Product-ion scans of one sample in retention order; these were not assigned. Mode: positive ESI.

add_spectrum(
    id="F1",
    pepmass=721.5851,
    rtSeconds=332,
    peakList=[(184.0725,27),(185.0750,2),(282.3127,4),(326.3389,3),(354.3659,1),(368.3532,39),(721.5813,100)]
)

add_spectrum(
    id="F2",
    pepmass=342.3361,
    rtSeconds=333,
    peakList=[(282.3179,19),(301.1429,100)]
)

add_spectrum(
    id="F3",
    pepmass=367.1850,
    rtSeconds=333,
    peakList=[(88.1135,100),(89.1163,28),(109.1015,3),(143.0820,2),(145.0995,3),(147.1181,3),(159.1186,10),(227.1780,4),(252.1692,2),(255.2057,2),(282.3143,5),(307.0072,3),(307.3164,2),(322.3008,3),(322.3206,6),(326.3434,6)]
)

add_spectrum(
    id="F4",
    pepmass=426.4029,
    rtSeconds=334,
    peakList=[(57.0738,5),(59.0636,30),(83.0825,3),(93.0687,2),(95.0776,2),(111.0784,4),(282.2147,3),(282.3196,22),(284.2940,11),(296.3254,4),(296.3424,4),(298.3162,1),(336.3624,7),(340.3571,9),(359.3177,1),(364.3988,3),(368.3503,15),(368.3676,9),(368.3885,14),(370.3627,10),(373.3839,5),(377.3518,5),(408.4292,14),(408.4478,5),(409.3568,3),(409.3993,32),(409.4167,43),(426.3989,100)]
)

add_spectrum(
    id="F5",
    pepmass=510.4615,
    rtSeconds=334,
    peakList=[(59.0641,9),(88.1107,1),(104.1058,2),(104.1102,1),(184.0724,3),(312.3510,2),(312.3652,2),(325.2140,1),(326.3739,3),(452.4373,1),(469.3220,37),(469.3517,6),(475.2541,2),(475.3356,1),(475.4304,2),(475.4513,13),(492.3579,3),(493.4922,3),(510.4616,100)]
)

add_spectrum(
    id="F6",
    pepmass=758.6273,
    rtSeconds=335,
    peakList=[(184.0734,29),(185.0797,4),(282.3083,13),(308.3367,6),(312.3627,93),(326.3410,17),(368.3534,100),(368.3852,2),(368.4273,34),(391.2800,3),(520.5276,2),(573.4918,10),(574.4587,3),(575.4343,3),(575.4691,4),(575.5025,4),(595.5053,4),(617.4639,11),(617.5004,5),(646.4726,6),(682.5436,9),(698.4655,6),(699.4523,18),(699.4897,5),(700.5495,3),(715.4551,8),(741.5411,3),(756.1136,5),(756.3115,4)]
)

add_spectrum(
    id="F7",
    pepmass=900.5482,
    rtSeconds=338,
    peakList=[(146.9832,1),(369.4289,2),(601.5140,2),(623.5140,1),(715.6236,1),(717.4882,15),(841.4769,13),(847.5382,1),(900.5532,100)]
)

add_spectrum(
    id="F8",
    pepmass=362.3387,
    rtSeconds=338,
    peakList=[(81.0768,1),(84.0781,2),(85.1048,1),(95.0851,2),(105.0704,1),(121.1025,4),(133.1036,1),(139.1110,2),(147.1154,1),(153.1246,1),(183.1436,1),(193.1259,3),(241.9819,1),(253.2156,4),(277.2185,10),(295.2295,6),(302.1495,4),(309.2426,21),(327.2239,1),(327.2608,20),(327.2979,5),(345.2578,14),(345.2787,2),(362.3399,100)]
)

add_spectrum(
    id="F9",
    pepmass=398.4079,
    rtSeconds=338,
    peakList=[(59.0618,13),(282.3153,2),(310.3102,5),(310.3494,3),(324.3375,1),(338.3427,2),(340.3559,3),(340.3731,4),(353.3507,3),(357.1576,2),(363.3244,1),(380.3914,3),(380.4288,4),(381.3523,2),(381.3617,1),(381.3757,7),(381.4093,1),(398.4036,100)]
)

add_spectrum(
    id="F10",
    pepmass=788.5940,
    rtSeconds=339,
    peakList=[(184.0737,18),(601.5200,5),(602.5283,6),(603.5290,47),(730.5351,100)]
)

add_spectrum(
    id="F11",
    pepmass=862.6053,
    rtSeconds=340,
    peakList=[(184.0746,7),(339.2957,3),(585.5274,4),(677.5513,100),(802.5391,2),(804.5549,83)]
)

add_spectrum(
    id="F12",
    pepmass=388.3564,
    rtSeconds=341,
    peakList=[(83.0544,1),(101.0619,2),(105.0333,2),(111.0435,4),(129.0538,16),(133.0882,1),(133.0964,1),(147.0706,3),(147.0847,1),(177.1170,1),(241.1760,5),(259.1935,5),(328.0760,2),(328.0899,1),(370.3598,1),(371.2304,7),(371.2934,1),(371.3175,33),(388.3572,100)]
)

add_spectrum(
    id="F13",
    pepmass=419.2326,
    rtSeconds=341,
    peakList=[(57.0737,6),(71.0872,6),(85.1040,7),(127.1462,6),(127.1601,2),(149.0217,42),(167.0352,4),(251.0469,49),(275.1615,14),(293.1693,9),(293.1945,2),(307.1069,42),(363.1716,100),(363.3419,3),(402.2440,5),(419.2384,83)]
)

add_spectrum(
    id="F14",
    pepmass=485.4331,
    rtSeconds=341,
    peakList=[(59.0633,23),(390.3968,5),(427.4415,1),(450.4368,4),(467.3452,7),(468.4611,4),(485.4356,100)]
)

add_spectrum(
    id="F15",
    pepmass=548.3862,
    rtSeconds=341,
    peakList=[(251.0459,4),(307.1112,7),(363.1726,29),(419.2334,29),(472.4196,9),(475.2977,100),(490.4246,5),(492.3286,2),(548.3889,9)]
)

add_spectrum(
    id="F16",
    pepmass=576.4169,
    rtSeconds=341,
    peakList=[(251.0486,2),(280.1661,3),(298.3467,100),(307.1039,6),(363.1702,14),(419.2353,13),(433.3109,3),(475.2993,19),(520.3533,20),(520.3776,6),(520.4000,6),(576.4185,31)]
)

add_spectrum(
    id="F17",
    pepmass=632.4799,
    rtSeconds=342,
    peakList=[(102.1279,25),(149.0221,2),(279.1558,2),(354.3740,15),(354.4108,82),(576.4190,5),(597.3852,2),(632.4793,100)]
)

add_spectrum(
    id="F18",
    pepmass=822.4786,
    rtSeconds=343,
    peakList=[(184.0751,3),(195.0097,1),(312.3658,1),(354.3703,1),(354.4108,6),(432.3800,2),(527.3698,4),(544.3824,3),(566.2217,4),(623.5114,1),(624.5768,1),(637.4901,4),(637.5302,14),(642.5798,1),(649.5181,1),(681.5677,1),(735.4474,1),(740.5529,3),(740.6066,1),(762.5516,1),(804.6238,1),(805.5649,1),(822.4908,100)]
)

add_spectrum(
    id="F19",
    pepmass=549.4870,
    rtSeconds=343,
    peakList=[(104.9992,2),(137.1316,1),(161.0961,1),(204.9780,2),(237.2119,1),(251.0472,1),(252.0515,2),(252.1673,2),(270.3220,1),(271.3145,4),(282.3139,4),(283.3085,3),(283.3260,4),(298.3403,2),(312.3645,7),(325.3286,3),(325.3428,2),(363.1667,13),(364.1765,15),(377.1451,2),(419.2252,6),(420.2372,13),(472.4078,2),(473.4155,33),(475.3017,10),(476.3048,54),(489.2520,11),(491.4171,5),(491.4352,9),(531.5196,4),(532.4080,9),(532.4304,2),(532.4495,2),(549.4891,100)]
)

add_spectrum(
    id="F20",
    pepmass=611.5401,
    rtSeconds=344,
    peakList=[(59.0641,2),(97.1027,1),(189.1281,1),(247.1628,1),(269.2267,1),(282.0467,1),(293.0607,1),(298.3496,6),(299.3416,2),(299.3631,3),(307.3029,2),(387.1140,6),(443.1586,1),(443.1697,4),(443.1850,4),(499.2409,37),(555.3078,21),(609.6097,2),(611.5411,100)]
)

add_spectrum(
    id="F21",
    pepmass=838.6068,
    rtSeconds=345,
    peakList=[(184.0735,10),(578.5245,2),(653.5494,15),(697.5106,17),(780.5527,100)]
)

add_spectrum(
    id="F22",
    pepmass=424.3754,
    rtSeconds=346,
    peakList=[(59.0671,8),(71.0865,5),(83.0485,4),(83.0832,3),(102.0939,3),(126.0880,5),(127.0378,11),(172.0984,29),(184.0814,4),(239.1430,6),(282.3148,100),(298.3473,54),(299.3544,41),(320.3301,33),(350.3453,6),(382.3841,30),(389.3720,13),(406.3687,2),(406.3943,6),(407.3324,9),(407.3690,8),(407.3844,8),(407.4008,2)]
)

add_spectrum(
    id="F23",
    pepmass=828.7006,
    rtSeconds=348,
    peakList=[(184.0729,5),(298.3465,100),(313.2733,11),(551.4966,12),(569.4915,3),(569.5646,6),(645.4600,2),(645.4901,9),(648.6419,2),(748.5964,14),(768.4713,2),(769.4799,14),(769.5101,2),(810.6362,2),(811.5917,6),(828.7079,69)]
)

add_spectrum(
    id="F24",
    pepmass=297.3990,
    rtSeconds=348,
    peakList=[(121.0286,4),(122.0328,4),(149.0225,100),(150.0267,87),(205.0831,8),(206.0905,21),(280.1627,25)]
)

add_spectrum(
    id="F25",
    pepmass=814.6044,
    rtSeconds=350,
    peakList=[(184.0718,12),(628.5405,3),(629.5472,16),(673.5079,19),(756.5524,100)]
)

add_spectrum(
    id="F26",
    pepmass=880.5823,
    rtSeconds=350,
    peakList=[(184.0748,6),(603.5323,100),(863.5694,15),(880.5862,75)]
)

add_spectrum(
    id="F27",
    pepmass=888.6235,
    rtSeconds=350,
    peakList=[(184.0713,8),(341.3002,2),(342.3074,3),(611.5474,6),(627.5385,7),(628.5374,52),(703.5632,26),(830.5690,100)]
)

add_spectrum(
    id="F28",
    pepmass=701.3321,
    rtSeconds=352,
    peakList=[(184.0739,29),(539.5242,2),(575.5040,100),(603.5378,5)]
)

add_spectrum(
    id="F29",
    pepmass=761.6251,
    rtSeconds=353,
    peakList=[(184.0735,26),(576.5098,3),(620.5336,2),(703.5762,100)]
)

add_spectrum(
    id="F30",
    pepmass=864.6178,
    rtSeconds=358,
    peakList=[(677.5475,3),(678.5553,5),(679.5653,100),(806.5701,14)]
)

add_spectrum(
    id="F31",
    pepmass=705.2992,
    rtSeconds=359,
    peakList=[(124.9998,3),(184.0732,100),(185.0765,31),(186.0777,12),(687.5670,4)]
)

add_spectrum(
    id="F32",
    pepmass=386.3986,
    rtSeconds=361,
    peakList=[(135.1168,3),(147.1184,5),(161.1321,5),(175.1505,3),(189.1644,2),(215.1803,3),(243.2070,2),(259.2402,3),(282.3146,9),(284.3328,14),(300.3267,13),(368.3899,22),(369.3527,100),(386.3984,66)]
)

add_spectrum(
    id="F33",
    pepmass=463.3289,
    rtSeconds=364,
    peakList=[(223.0817,1),(235.0809,1),(239.0805,5),(251.0814,22),(252.0888,1),(294.1327,1),(305.1487,1),(322.1550,1),(334.1936,1),(342.0128,2),(349.1949,1),(350.2018,11),(351.2069,15),(418.4055,1),(430.0916,1),(445.3138,1),(446.1112,1),(463.3328,100)]
)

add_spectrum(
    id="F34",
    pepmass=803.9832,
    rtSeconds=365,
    peakList=[(184.0749,100),(413.2421,7),(413.2713,95),(603.5418,35),(604.5392,77),(604.5751,35),(605.5931,9),(618.5259,16),(623.6069,11),(623.6175,27),(641.6205,60),(682.5627,22),(683.5864,6),(745.4559,23),(745.5533,21)]
)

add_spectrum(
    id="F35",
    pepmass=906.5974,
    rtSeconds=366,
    peakList=[(184.0737,3),(629.5494,100),(732.5514,12),(806.5677,7),(889.5820,14)]
)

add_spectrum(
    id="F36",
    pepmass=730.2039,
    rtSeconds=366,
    peakList=[(124.9993,3),(184.0731,100),(185.0760,7),(589.5149,2),(712.6007,3)]
)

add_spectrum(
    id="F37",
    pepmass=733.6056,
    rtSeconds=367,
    peakList=[(86.0984,3),(125.0004,7),(184.0734,100),(185.0765,39),(731.2137,10)]
)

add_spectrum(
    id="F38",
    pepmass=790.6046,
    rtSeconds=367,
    peakList=[(184.0737,15),(369.3525,3),(603.5355,4),(604.5326,6),(605.5424,29),(649.5139,6),(732.5534,100)]
)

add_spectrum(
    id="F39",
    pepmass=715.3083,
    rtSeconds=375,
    peakList=[(155.0092,6),(184.0696,30),(288.2327,2),(313.2739,10),(314.2764,8),(393.2332,5),(573.4788,75),(574.4893,100),(574.5253,6),(600.5163,94),(600.5417,6),(603.5338,9),(698.4673,19),(698.5143,6)]
)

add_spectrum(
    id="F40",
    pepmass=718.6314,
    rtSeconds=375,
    peakList=[(124.9999,3),(184.0733,100),(185.0763,22),(577.5168,13),(700.5818,6),(716.2975,2)]
)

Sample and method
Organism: Mus musculus
This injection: strain: C57BL/6; treatment: high-fat diet plus streptozotocin; time: 24 weeks of age; material: dorsal root ganglia
Data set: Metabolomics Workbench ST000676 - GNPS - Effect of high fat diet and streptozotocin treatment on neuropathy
